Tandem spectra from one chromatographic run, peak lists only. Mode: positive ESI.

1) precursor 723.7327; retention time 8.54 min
59.061 0.046
60.085 0.020
88.116 0.025
100.112 0.020
102.129 0.480
103.082 0.020
264.270 0.048
265.270 0.032
369.349 0.068
370.357 0.327
404.321 0.040
432.344 0.055
449.380 0.056
604.592 0.032
605.614 0.098
606.600 0.195
606.617 0.195
608.575 0.065
622.627 0.066
624.624 0.091
632.625 0.050
663.446 0.034
663.519 0.068
670.565 0.068
706.486 0.079
706.513 0.228
706.531 0.035
723.730 1.000

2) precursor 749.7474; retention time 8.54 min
102.129 0.547
184.069 0.038
264.269 0.090
283.281 0.031
404.326 0.056
448.351 0.039
630.596 0.023
632.637 0.093
696.532 0.367
732.492 0.025
749.742 1.000

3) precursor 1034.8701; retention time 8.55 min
413.267 0.121
644.590 1.000
1017.805 0.158
1034.868 0.423

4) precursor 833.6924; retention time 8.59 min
59.063 0.021
88.118 0.035
184.071 0.131
185.073 0.038
281.047 0.062
650.584 0.023
737.438 0.025
771.548 0.179
773.402 0.026
833.705 1.000

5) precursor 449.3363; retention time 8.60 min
59.063 1.000
449.334 0.459

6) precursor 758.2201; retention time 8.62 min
147.066 0.011
149.044 0.009
207.032 0.008
221.085 0.033
225.044 0.006
267.001 0.008
281.051 0.152
295.104 0.012
299.063 0.036
326.968 0.016
341.018 0.072
355.070 0.058
359.031 0.015
415.035 0.059
429.088 0.092
475.003 0.007
503.106 0.136
758.220 1.000

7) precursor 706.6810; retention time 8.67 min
59.063 0.107
203.181 0.011
262.247 0.008
333.278 0.109
337.306 0.006
339.289 0.105
367.328 0.009
385.353 0.040
407.321 0.032
435.362 0.010
454.219 0.025
547.469 0.019
573.476 0.015
591.576 0.027
601.545 0.039
630.615 0.028
630.631 0.016
671.560 0.081
671.580 0.014
689.572 0.143
706.679 1.000

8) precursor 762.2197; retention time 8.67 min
88.121 0.061
184.073 0.203
185.077 0.044
223.080 0.036
281.053 0.122
282.045 0.041
341.013 0.060
357.076 0.046
417.018 0.066
431.095 0.034
505.110 0.082
507.096 0.035
507.121 0.137
644.647 0.062
762.217 1.000

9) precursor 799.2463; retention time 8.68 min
59.063 0.153
149.027 0.184
167.032 0.135
184.072 0.044
391.284 0.812
799.246 1.000

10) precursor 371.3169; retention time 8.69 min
59.062 0.293
59.069 0.126
166.951 0.053
194.961 0.229
266.977 0.067
268.979 1.000

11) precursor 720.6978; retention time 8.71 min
59.062 0.212
88.112 0.062
149.025 0.113
184.069 0.191
265.257 0.065
313.147 0.246
330.170 0.096
369.353 0.051
391.283 0.131
579.536 1.000
605.533 0.126
605.551 0.147
703.486 0.422

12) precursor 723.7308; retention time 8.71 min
88.114 0.339
264.267 0.035
580.376 0.018
600.600 0.016
618.617 0.193
636.629 0.075
706.502 0.086
723.732 1.000

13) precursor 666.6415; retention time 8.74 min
252.269 0.149
264.268 0.256
282.282 0.050
367.322 0.147
369.331 0.254
384.392 0.075
618.617 0.147
630.604 0.086
630.626 0.345
631.563 0.640
631.599 0.086
642.631 0.227
648.623 1.000
649.546 0.054
666.636 0.534

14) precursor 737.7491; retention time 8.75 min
88.114 0.056
102.129 0.440
264.266 0.028
418.334 0.041
432.344 0.020
579.535 0.130
618.625 0.069
619.616 0.023
620.629 0.065
636.623 0.040
638.639 0.040
650.625 0.027
702.570 0.092
720.543 0.020
720.587 0.099
737.747 1.000

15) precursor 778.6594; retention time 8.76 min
221.048 0.135
237.043 0.127
461.292 0.059
473.325 0.094
473.342 0.073
489.317 0.047
491.340 0.145
701.570 0.043
718.613 0.132
718.642 0.038
725.528 0.044
725.586 0.042
725.615 0.097
731.595 0.057
743.620 0.938
761.582 0.052
761.626 0.311
778.658 1.000

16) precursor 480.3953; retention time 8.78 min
88.114 1.000
89.116 0.373
102.133 0.112
165.040 0.043
225.043 0.067
239.062 0.052
266.996 0.055
281.041 0.050
281.056 0.155
355.073 0.063
371.093 0.043
372.969 0.043
445.352 0.047
445.372 0.117
463.378 0.319
480.391 0.983

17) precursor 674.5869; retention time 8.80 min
95.093 0.009
262.249 0.019
267.122 0.039
328.313 0.011
389.307 0.047
489.253 0.007
656.624 0.141
657.448 0.008
657.486 0.051
657.504 0.015
674.582 1.000

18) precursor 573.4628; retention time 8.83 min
59.065 0.333
59.074 0.245
182.188 0.265
255.090 0.118
392.985 0.049
573.471 1.000

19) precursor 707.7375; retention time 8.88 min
59.064 0.155
88.113 0.826
149.022 0.092
184.070 0.227
189.158 0.069
262.258 0.163
317.163 0.090
317.177 0.090
329.091 0.091
337.270 0.231
338.273 0.308
369.329 0.097
369.354 0.193
409.365 0.254
410.331 0.051
410.375 0.458
413.290 0.051
471.312 0.327
581.354 0.121
620.615 0.250
620.629 0.313
639.627 0.064
644.642 0.255
648.556 0.064
658.648 0.065
662.635 0.194
662.658 0.129
672.592 0.217
672.615 1.000
690.613 0.132

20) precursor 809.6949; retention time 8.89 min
184.075 0.090
310.311 0.077
385.270 0.048
433.355 0.065
748.607 0.075
749.614 1.000
750.513 0.059
750.568 0.043
792.561 0.062
792.675 0.048
809.690 0.360

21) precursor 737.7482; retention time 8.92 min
88.113 0.383
264.268 0.073
614.620 0.022
632.630 0.284
650.644 0.098
737.748 1.000

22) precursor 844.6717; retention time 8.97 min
116.968 0.030
184.072 0.070
195.036 0.364
243.081 0.023
351.149 0.021
632.636 0.027
656.639 0.026
659.590 0.018
672.624 0.185
673.633 0.015
724.557 0.035
748.599 0.050
748.620 0.026
784.549 0.029
784.596 0.043
786.572 0.016
786.601 0.062
827.635 0.028
827.667 0.043
844.681 1.000

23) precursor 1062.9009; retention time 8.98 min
413.264 0.121
672.623 1.000
1045.835 0.077
1062.897 0.448

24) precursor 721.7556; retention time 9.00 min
59.062 0.071
88.113 0.415
149.023 0.021
184.078 0.029
264.269 0.017
290.280 0.018
313.148 0.030
327.314 0.025
331.218 0.019
337.266 0.025
338.281 0.019
339.289 0.019
369.352 0.020
391.291 0.045
392.298 0.061
423.409 0.028
424.394 0.028
451.221 0.131
580.535 0.208
580.569 0.041
606.550 0.070
606.583 0.025
634.601 0.043
634.647 0.164
635.638 0.043
653.685 0.035
658.635 0.029
686.623 0.018
704.598 0.018
704.647 0.018
721.752 1.000

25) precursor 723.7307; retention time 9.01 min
59.063 0.059
74.098 0.064
88.114 0.046
252.262 0.014
264.267 0.083
282.282 0.036
338.266 0.016
369.351 0.017
580.364 0.056
608.571 0.034
632.634 0.346
647.665 0.072
650.647 0.101
663.450 0.023
705.585 0.014
706.500 0.263
706.544 0.031
706.594 0.019
706.626 0.024
721.396 0.014
723.727 1.000

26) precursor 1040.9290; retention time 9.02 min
264.268 0.094
614.626 0.086
632.635 1.000
650.645 0.444
731.506 0.044

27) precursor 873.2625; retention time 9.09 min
59.063 0.070
184.073 0.173
185.076 0.016
369.348 0.023
575.480 0.022
575.526 0.036
577.498 0.014
599.487 0.015
601.490 0.015
686.642 0.008
686.662 0.024
687.615 0.026
688.627 0.008
785.574 0.011
785.599 0.021
785.620 0.050
786.605 0.091
814.651 0.041
855.649 0.035
855.711 0.037
855.781 0.035
873.261 1.000

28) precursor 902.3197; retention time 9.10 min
59.063 0.028
88.112 0.359
184.079 0.135
185.085 0.025
551.491 0.021
602.529 0.044
737.447 0.025
739.760 0.074
780.007 0.076
813.605 0.026
814.622 0.052
814.660 0.078
814.685 0.162
902.314 1.000

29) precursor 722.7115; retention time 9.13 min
59.063 0.108
102.130 0.013
123.115 0.016
137.139 0.015
147.119 0.017
161.129 0.021
233.225 0.024
269.222 0.012
287.273 0.013
369.351 0.304
425.395 0.015
438.389 0.024
451.386 0.040
477.397 0.016
575.497 0.013
607.552 0.082
646.647 0.061
671.585 0.024
687.626 0.025
704.694 0.020
704.713 0.015
705.487 0.095
705.631 0.015
722.714 1.000

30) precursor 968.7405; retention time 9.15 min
155.104 0.016
184.073 0.266
185.075 0.034
227.132 0.016
243.169 0.020
313.277 0.022
379.281 0.020
423.349 0.016
439.373 0.035
467.373 0.179
477.390 0.040
478.381 0.023
479.411 0.017
483.376 0.017
505.384 0.018
507.405 0.024
515.424 0.030
602.503 0.019
605.552 0.019
605.585 0.026
621.482 0.020
649.491 0.020
667.539 0.054
669.484 0.061
677.551 0.041
686.555 0.021
812.630 0.082
823.628 0.023
823.661 0.023
862.566 0.064
881.721 0.039
881.748 0.070
908.417 0.024
908.547 0.079
933.750 0.040
968.741 1.000

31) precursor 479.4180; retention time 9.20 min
88.113 1.000
89.117 0.228

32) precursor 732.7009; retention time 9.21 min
88.113 0.157
102.125 0.006
184.073 0.133
185.076 0.018
337.275 0.016
342.230 0.007
367.365 0.010
369.350 0.044
370.351 0.079
371.364 0.030
646.648 0.010
697.573 0.010
697.599 0.022
697.621 0.062
715.504 0.060
732.697 1.000

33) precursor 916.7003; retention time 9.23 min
399.009 0.038
523.470 0.142
599.496 0.195
601.514 0.297
603.530 0.105
749.477 0.042
821.469 0.083
833.498 0.050
839.476 0.230
839.504 0.060
851.509 0.073
851.528 0.163
856.497 0.056
856.588 0.056
857.487 0.040
858.728 0.071
863.571 0.080
878.959 0.056
881.565 0.123
881.763 0.942
881.820 0.046
916.709 1.000

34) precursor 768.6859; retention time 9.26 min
88.113 0.185
102.129 0.034
184.073 0.257
310.306 0.015
361.276 0.021
369.351 0.057
467.372 0.016
495.412 0.028
579.513 0.018
579.530 0.033
579.559 0.012
627.511 0.013
627.530 0.042
709.497 0.020
768.675 1.000

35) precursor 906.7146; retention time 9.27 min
88.112 0.025
184.070 0.055
261.224 0.031
277.216 0.016
333.243 0.017
573.488 0.044
577.521 0.241
579.530 0.042
585.445 0.027
585.485 0.037
587.460 0.018
589.479 0.080
589.520 0.031
595.470 0.132
597.477 0.061
597.496 0.086
599.502 0.119
605.487 0.140
615.493 0.224
623.475 0.028
623.498 0.041
633.504 0.059
731.606 0.017
819.216 0.022
837.766 0.016
847.636 0.044
853.716 0.039
855.730 0.161
871.676 0.017
871.722 0.017
871.741 0.064
888.761 0.017
889.574 0.125
889.670 0.017
889.707 0.071
906.721 1.000

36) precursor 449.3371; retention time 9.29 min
59.063 0.962
449.337 1.000

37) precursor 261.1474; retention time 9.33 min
56.966 0.056
98.976 1.000
99.977 0.224
140.000 0.266
141.001 0.044
158.994 0.448
159.015 0.047
160.004 0.047
200.065 0.053
201.029 0.053

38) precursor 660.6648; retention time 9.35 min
85.066 0.024
163.147 0.015
175.151 0.015
264.270 0.164
282.270 0.019
282.285 0.029
292.298 0.158
369.356 0.027
370.355 0.121
371.352 0.055
387.366 0.261
642.665 0.179
643.591 0.043
660.660 1.000

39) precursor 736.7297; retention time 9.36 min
59.063 0.059
179.001 0.081
194.996 0.044
350.275 0.054
367.290 0.070
368.292 0.078
369.347 0.160
370.352 0.120
397.382 0.133
431.278 0.088
437.361 0.294
439.379 0.159
449.293 0.096
463.378 0.581
465.298 0.078
465.392 0.101
465.413 0.059
491.408 0.221
493.435 0.061
519.451 0.062
521.441 0.117
521.464 0.113
547.459 0.043
549.482 0.429
575.513 0.114
577.518 1.000
603.528 0.139
683.550 0.095
701.576 0.543
701.637 0.189
718.605 0.061
719.500 0.085
719.587 0.542
736.736 0.348

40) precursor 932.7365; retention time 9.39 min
88.112 0.018
184.085 0.009
339.292 0.013
611.472 0.017
615.476 0.010
621.487 0.185
623.499 0.172
625.506 0.013
625.520 0.023
631.521 0.011
633.505 0.070
647.514 0.011
649.514 0.014
765.450 0.008
872.722 0.008
897.761 0.013
897.786 0.008
915.703 0.064
915.764 0.027
932.741 1.000

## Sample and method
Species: Homo sapiens
Sample: clinical group: control; material: plasma
Data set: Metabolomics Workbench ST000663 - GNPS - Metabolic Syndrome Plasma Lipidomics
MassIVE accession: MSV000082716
